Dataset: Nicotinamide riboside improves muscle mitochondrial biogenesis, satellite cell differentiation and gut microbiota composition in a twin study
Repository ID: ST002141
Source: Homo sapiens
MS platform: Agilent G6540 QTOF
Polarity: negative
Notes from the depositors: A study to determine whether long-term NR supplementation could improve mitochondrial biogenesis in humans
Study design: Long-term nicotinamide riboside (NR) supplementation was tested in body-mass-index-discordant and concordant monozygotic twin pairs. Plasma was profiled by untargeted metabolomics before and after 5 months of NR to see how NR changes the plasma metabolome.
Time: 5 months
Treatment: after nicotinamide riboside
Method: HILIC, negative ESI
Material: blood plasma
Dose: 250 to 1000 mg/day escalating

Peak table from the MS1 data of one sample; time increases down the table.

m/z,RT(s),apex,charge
434.993,544,1.1e3,-
426.989,544,1.0e3,-
368.990,544,1.3e3,-
294.985,545,1.4e3,-
424.991,545,1.1e3,-
372.997,545,1.1e3,-
246.999,545,1.0e3,-
598.996,546,1.0e3,-
300.993,546,1.3e3,-
406.995,546,1.2e3,-
504.998,547,1.1e3,-
404.997,547,1.0e3,-
418.988,547,1.0e3,-
558.995,547,1.0e3,-
440.994,547,1.3e3,-
583.001,547,1.0e3,-
314.993,549,1.3e3,-
388.996,549,9.9e2,-
488.994,549,1.2e3,-
468.994,549,1.0e3,-
338.994,550,1.3e3,-
474.998,550,1.1e3,-
418.991,550,1.1e3,-
647.002,550,1.1e3,-
476.994,550,1.1e3,-
414.997,550,1.0e3,-
450.994,552,1.1e3,-
536.997,552,1.1e3,-
630.999,552,1.0e3,-
460.990,553,1.2e3,-
226.994,553,1.2e3,-
390.997,553,1.1e3,-
434.998,553,1.1e3,-
336.992,553,1.0e3,-
350.992,554,1.2e3,-
602.997,554,1.0e3,-
480.995,554,1.1e3,-
386.991,554,1.1e3,-
340.996,554,1.1e3,-
518.995,554,1.0e3,-
384.991,555,1.2e3,-
484.995,555,1.0e3,-
334.993,555,9.9e2,-
582.995,555,1.1e3,-
584.998,555,1.0e3,-
374.990,556,1.5e3,-
364.987,556,1.0e3,-
520.996,557,1.3e3,-
614.993,557,1.1e3,-
274.992,557,1.1e3,-
456.994,557,1.1e3,-
406.993,557,1.0e3,-
619.000,557,1.2e3,-
354.996,557,1.0e3,-
605.000,557,1.0e3,-
637.001,558,1.1e3,-
396.992,558,1.0e3,-
244.986,558,1.1e3,-
589.005,558,1.0e3,-
486.996,560,1.1e3,-
302.989,560,1.1e3,-
256.988,560,1.1e3,-
530.999,560,1.1e3,-
510.997,560,1.0e3,-
526.998,560,9.9e2,-
356.995,561,1.6e3,-
306.997,561,1.3e3,-
308.995,561,1.3e3,-
296.996,561,1.1e3,-
370.996,561,1.1e3,-
294.982,561,1.1e3,-
230.989,561,1.1e3,-
568.998,561,1.1e3,-
318.987,562,1.2e3,-
364.993,562,1.1e3,-
372.994,562,1.1e3,-
548.995,562,1.0e3,-
417.002,562,1.0e3,-
599.003,562,1.0e3,-
432.995,563,1.2e3,-
484.999,563,1.0e3,-
438.990,563,1.0e3,-
438.994,564,1.0e3,-
540.995,564,9.8e2,-
218.990,565,1.3e3,-
456.999,565,1.2e3,-
502.999,565,1.1e3,-
514.997,565,1.1e3,-
378.999,565,1.0e3,-
368.990,565,1.0e3,-
314.994,566,1.2e3,-
522.991,566,1.1e3,-
683.000,566,1.0e3,-
396.989,566,1.1e3,-
314.988,566,1.0e3,-
338.993,566,1.0e3,-
490.999,567,1.2e3,-
536.998,567,1.1e3,-
354.992,568,1.1e3,-
564.999,568,1.0e3,-
462.989,568,1.0e3,-
745.009,568,9.9e2,-
376.989,568,1.3e3,-
418.996,568,1.1e3,-
574.997,568,1.1e3,-
384.996,568,1.0e3,-
505.000,569,1.0e3,-
484.992,569,1.2e3,-
250.996,569,9.9e2,-
400.998,570,1.2e3,-
318.984,570,1.1e3,-
585.001,570,1.0e3,-
492.995,571,1.0e3,-
622.998,571,1.0e3,-
342.990,572,1.1e3,-
482.997,572,1.0e3,-
388.999,574,1.3e3,-
534.996,574,1.2e3,-
458.990,574,1.1e3,-
436.992,574,1.1e3,-
648.998,574,1.1e3,-
580.997,574,1.0e3,-
558.992,574,1.1e3,-
586.999,574,1.0e3,-
679.002,575,1.1e3,-
334.993,575,9.9e2,-
434.995,576,1.1e3,-
382.994,576,1.0e3,-
338.995,576,1.0e3,-
462.993,576,9.9e2,-
340.995,576,1.1e3,-
560.991,576,1.0e3,-
566.999,576,1.0e3,-
414.995,576,1.0e3,-
492.996,576,9.8e2,-
404.999,577,1.0e3,-
368.992,577,9.9e2,-
424.990,577,9.8e2,-
180.974,577,1.3e3,-
422.996,577,1.3e3,-
490.994,577,1.2e3,-
464.996,577,1.1e3,-
549.001,579,1.1e3,-
280.987,579,1.0e3,-
358.995,580,1.5e3,-
456.992,580,1.3e3,-
496.997,580,1.0e3,-
268.986,580,1.3e3,-
394.990,580,1.1e3,-
637.000,581,1.0e3,-
294.987,582,1.3e3,-
318.989,582,1.1e3,-
536.997,582,1.0e3,-
406.993,582,1.5e3,-
436.997,582,1.1e3,-
316.992,583,1.1e3,-
259.000,583,1.0e3,-
350.992,583,1.2e3,-
400.991,583,1.2e3,-
468.995,583,1.2e3,-
646.988,583,1.0e3,-
472.997,584,1.1e3,-
384.992,585,1.1e3,-
577.005,585,1.1e3,-
600.995,585,1.0e3,-
466.996,585,1.2e3,-
550.995,586,1.1e3,-
368.988,586,1.0e3,-
426.989,587,1.2e3,-
300.993,588,1.3e3,-
474.997,588,1.1e3,-
386.991,588,9.9e2,-
258.996,589,1.2e3,-
160.843,589,1.1e3,-
568.998,589,1.0e3,-
492.995,590,1.2e3,-
454.999,590,1.0e3,-
444.994,590,9.8e2,-
482.996,590,1.0e3,-
432.999,590,9.8e2,-
268.988,591,1.1e3,-
230.990,591,1.2e3,-
564.999,591,1.1e3,-
531.004,592,1.2e3,-
637.001,592,1.1e3,-
530.996,593,1.0e3,-
676.998,593,1.1e3,-
456.996,593,9.9e2,-
228.992,594,1.2e3,-
448.997,594,1.0e3,-
180.988,594,9.9e2,-
302.989,594,1.1e3,-
422.999,594,1.1e3,-
514.996,595,1.1e3,-
468.994,595,1.1e3,-
218.989,596,1.1e3,-
314.990,596,1.2e3,-
450.995,596,1.1e3,-
388.993,596,1.1e3,-
596.998,596,1.0e3,-
338.995,597,1.4e3,-
406.992,597,1.0e3,-
505.000,598,1.0e3,-
490.994,598,1.0e3,-
484.994,598,1.3e3,-
436.991,598,1.1e3,-
536.997,598,1.1e3,-
294.986,599,1.2e3,-
438.993,599,1.4e3,-
318.986,600,1.3e3,-
456.990,600,1.0e3,-
520.994,600,9.8e2,-
226.993,601,1.1e3,-
334.992,601,1.0e3,-
340.994,602,1.3e3,-
458.991,602,1.1e3,-
600.999,602,1.2e3,-
432.995,603,1.2e3,-
465.001,603,1.1e3,-
376.988,604,1.1e3,-
368.993,604,1.0e3,-
620.994,604,1.0e3,-
418.994,605,1.3e3,-
434.994,605,1.2e3,-
344.988,605,1.1e3,-
358.994,605,1.4e3,-
342.991,605,1.0e3,-
479.000,607,1.0e3,-
306.996,607,1.1e3,-
472.997,608,1.2e3,-
598.997,608,1.1e3,-
570.994,609,1.1e3,-
488.993,609,1.1e3,-
528.989,609,1.0e3,-
268.989,609,1.3e3,-
420.993,611,1.0e3,-
456.995,612,9.8e2,-
291.004,612,1.1e3,-
454.997,612,1.1e3,-
556.992,612,1.0e3,-
390.993,613,1.2e3,-
268.987,613,1.2e3,-
341.002,613,1.0e3,-
498.996,613,1.1e3,-
470.994,613,1.0e3,-
410.993,613,9.9e2,-
340.994,613,9.8e2,-
338.998,614,1.1e3,-
473.000,615,1.1e3,-
390.996,615,9.8e2,-
356.997,615,1.5e3,-
294.985,615,1.3e3,-
366.998,615,1.1e3,-
476.995,615,9.8e2,-
300.994,616,1.1e3,-
448.998,616,1.2e3,-
394.991,616,1.1e3,-
408.993,617,1.3e3,-
482.997,617,1.2e3,-
396.994,618,1.1e3,-
597.000,618,1.1e3,-
546.999,618,1.0e3,-
400.994,619,1.2e3,-
322.992,621,1.1e3,-
388.994,621,1.1e3,-
454.999,621,1.1e3,-
360.996,621,1.0e3,-
178.958,621,1.0e3,-
406.992,622,1.3e3,-
598.992,622,1.1e3,-
226.994,623,1.2e3,-
180.986,623,1.1e3,-
358.997,623,1.2e3,-
440.996,624,1.3e3,-
508.991,624,1.0e3,-
342.995,624,1.0e3,-
490.995,624,9.9e2,-
368.991,626,1.2e3,-
548.998,626,1.0e3,-
344.978,626,1.0e3,-
360.990,626,1.2e3,-
306.998,627,1.3e3,-
374.990,627,1.3e3,-
162.982,627,1.3e3,-
318.990,627,1.2e3,-
524.994,627,1.1e3,-
292.991,627,1.0e3,-
402.998,627,1.0e3,-
500.997,627,9.9e2,-
502.996,627,1.0e3,-
338.996,627,1.0e3,-
296.996,628,1.0e3,-
578.991,628,1.0e3,-
316.987,628,1.0e3,-
322.998,628,9.8e2,-
538.993,629,9.9e2,-
504.999,629,1.1e3,-
540.995,630,1.2e3,-
699.000,630,1.0e3,-
420.995,631,1.0e3,-
669.001,631,1.1e3,-
580.999,631,1.1e3,-
391.000,631,1.1e3,-
470.993,631,1.0e3,-
528.995,631,1.0e3,-
426.992,631,1.0e3,-
503.004,632,1.0e3,-
336.989,632,1.2e3,-
346.997,634,1.0e3,-
494.995,634,1.1e3,-
154.974,635,1.2e3,-
450.992,635,1.2e3,-
338.995,635,1.1e3,-
530.994,635,1.0e3,-
812.999,635,1.0e3,-
302.989,635,1.2e3,-
368.988,635,1.2e3,-
762.998,635,9.8e2,-
378.996,636,1.1e3,-
180.974,637,1.6e3,-
468.992,637,1.3e3,-
452.997,637,1.1e3,-
292.986,637,1.0e3,-
334.993,638,1.2e3,-
446.995,638,1.2e3,-
458.992,638,1.1e3,-
444.987,638,1.1e3,-
440.992,638,1.1e3,-
280.986,638,1.0e3,-
488.997,638,1.0e3,-
308.995,640,1.2e3,-
388.993,641,1.1e3,-
374.987,641,1.1e3,-
564.998,641,1.0e3,-
226.988,641,9.9e2,-
374.990,643,1.4e3,-
318.987,643,1.3e3,-
344.985,645,1.3e3,-
246.985,645,1.0e3,-
582.998,646,1.1e3,-
600.990,646,1.0e3,-
558.997,646,9.9e2,-
372.996,646,1.2e3,-
400.990,646,1.1e3,-
338.996,646,1.1e3,-
390.996,647,1.1e3,-
406.990,647,1.0e3,-
638.996,648,1.0e3,-
548.995,649,1.0e3,-
296.998,650,1.3e3,-
250.995,650,1.1e3,-
594.991,651,1.1e3,-
669.001,651,1.1e3,-
392.993,651,1.1e3,-
334.990,651,1.1e3,-
444.994,651,1.3e3,-
546.998,651,1.3e3,-
458.991,651,1.2e3,-
464.996,653,1.5e3,-
598.998,653,1.3e3,-
635.000,653,1.1e3,-
675.000,653,1.0e3,-
304.992,653,1.0e3,-
342.988,653,1.5e3,-
589.000,653,1.4e3,-
655.001,653,1.2e3,-
228.993,653,1.2e3,-
596.996,653,1.1e3,-
259.002,653,1.1e3,-
764.998,653,1.0e3,-
637.000,654,1.2e3,-
402.996,654,1.2e3,-
462.999,654,1.4e3,-
711.006,654,1.4e3,-
624.994,654,1.0e3,-
418.990,655,1.4e3,-
562.999,655,1.4e3,-
787.013,655,1.0e3,-
304.997,656,1.5e3,-
424.993,656,1.4e3,-
576.995,656,1.3e3,-
520.996,656,1.2e3,-
492.999,656,1.0e3,-
286.988,656,1.2e3,-
258.997,656,1.1e3,-
290.994,657,1.2e3,-
574.994,657,1.1e3,-
280.987,657,1.4e3,-
809.003,657,1.4e3,-
845.000,657,1.3e3,-
616.997,657,1.3e3,-
364.998,657,1.3e3,-
564.993,657,1.1e3,-
891.012,657,1.1e3,-
683.001,658,1.2e3,-
478.998,658,1.2e3,-
801.010,658,1.2e3,-
821.002,658,1.2e3,-
370.996,659,1.4e3,-
663.002,659,1.4e3,-
